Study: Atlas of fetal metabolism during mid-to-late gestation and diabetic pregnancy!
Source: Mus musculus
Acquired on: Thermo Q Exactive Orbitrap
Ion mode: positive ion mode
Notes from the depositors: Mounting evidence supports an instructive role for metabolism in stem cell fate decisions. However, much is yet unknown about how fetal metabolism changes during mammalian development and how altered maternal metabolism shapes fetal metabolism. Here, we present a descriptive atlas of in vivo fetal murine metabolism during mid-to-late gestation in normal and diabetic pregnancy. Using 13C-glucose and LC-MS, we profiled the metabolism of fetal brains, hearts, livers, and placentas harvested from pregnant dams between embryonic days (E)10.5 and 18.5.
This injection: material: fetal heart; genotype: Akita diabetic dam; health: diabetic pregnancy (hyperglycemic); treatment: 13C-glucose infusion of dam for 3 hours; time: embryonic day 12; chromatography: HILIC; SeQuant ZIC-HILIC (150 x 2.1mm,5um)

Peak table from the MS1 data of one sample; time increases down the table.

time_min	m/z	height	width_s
12.51	169.070	1.1e4	20
12.51	273.068	9.4e3	23
12.51	211.072	9.1e3	27
12.51	384.220	9.0e3	101
12.51	300.201	8.7e3	724
12.51	130.070	8.6e3	13
12.51	159.124	8.2e3	321
12.51	173.136	8.0e3	138
12.51	399.155	7.7e3	20
12.51	250.101	7.6e3	27
12.51	115.095	6.8e3	117
12.51	174.149	6.5e3	459
12.51	406.221	6.5e3	228
12.57	147.066	1.0e5	24
12.57	267.112	6.0e4	33
12.57	212.132	5.7e4	44
12.57	251.134	5.2e4	33
12.57	266.078	3.7e4	40
12.57	212.078	2.9e4	34
12.57	173.109	2.3e4	30
12.57	229.074	1.7e4	34
12.57	267.059	1.7e4	37
12.57	462.246	1.6e4	20
12.57	125.038	1.3e4	424
12.57	335.186	1.2e4	20
12.57	307.050	1.1e4	30
12.57	396.146	1.1e4	34
12.57	315.038	8.1e3	33
12.57	233.149	8.1e3	20
12.57	216.123	8.0e3	389
12.57	237.144	7.2e3	27
12.57	150.026	6.2e3	40
12.57	127.087	5.7e3	37
12.62	257.180	1.5e5	27
12.62	322.076	9.7e4	20
12.62	212.108	4.5e4	64
12.62	254.169	4.4e4	24
12.62	344.058	4.0e4	20
12.62	174.123	3.1e4	20
12.62	249.067	2.6e4	40
12.62	256.175	2.1e4	44
12.62	285.069	1.5e4	34
12.62	289.040	1.2e4	40
12.62	380.169	1.2e4	30
12.62	324.062	1.1e4	30
12.62	202.144	7.7e3	389
12.62	104.082	7.2e3	37
12.62	363.045	7.0e3	20
12.62	245.149	5.9e3	85
12.68	228.195	5.2e4	600
12.68	231.069	4.8e4	40
12.68	212.176	4.7e4	88
12.68	157.170	9.8e3	87
12.68	128.071	9.5e3	112
12.68	110.071	7.6e3	43
12.68	222.112	6.5e3	85
12.73	212.074	2.6e4	24
12.73	128.082	1.3e4	67
12.73	271.226	7.9e3	424
12.73	187.107	7.3e3	376
12.73	143.070	6.0e3	40
12.79	212.118	2.1e4	88
12.79	200.183	8.5e3	509
12.79	211.169	6.9e3	301
12.79	140.021	6.8e3	318
12.85	260.010	9.4e3	232
12.85	187.144	6.0e3	27
12.85	226.179	5.4e3	37
12.85	181.133	5.2e3	20
12.91	70.065	2.3e4	17
12.91	175.099	1.7e4	27
12.91	172.169	7.5e3	469
12.91	99.056	7.3e3	307
12.91	220.132	6.8e3	136
12.91	237.123	5.5e3	47
12.96	175.093	1.4e5	14
12.96	139.018	1.4e5	321
12.96	164.067	1.3e5	435
12.96	175.112	1.3e5	30
12.96	79.022	1.0e5	37
12.96	175.111	9.7e4	33
12.96	152.047	9.2e4	640
12.96	123.040	7.4e4	492
12.96	180.044	5.3e4	425
12.96	175.147	4.5e4	14
12.96	175.150	4.1e4	20
12.96	175.129	3.7e4	33
12.96	141.113	2.5e4	811
12.96	178.129	1.5e4	23
12.96	201.115	1.4e4	17
12.96	179.090	1.3e4	23
12.96	277.073	1.2e4	23
12.96	212.049	1.1e4	13
12.96	200.128	9.8e3	446
12.96	197.153	8.1e3	300
12.96	180.074	7.6e3	13
12.96	160.108	7.6e3	297
12.96	113.071	7.4e3	331
12.96	182.117	6.8e3	112
12.96	166.050	6.3e3	23
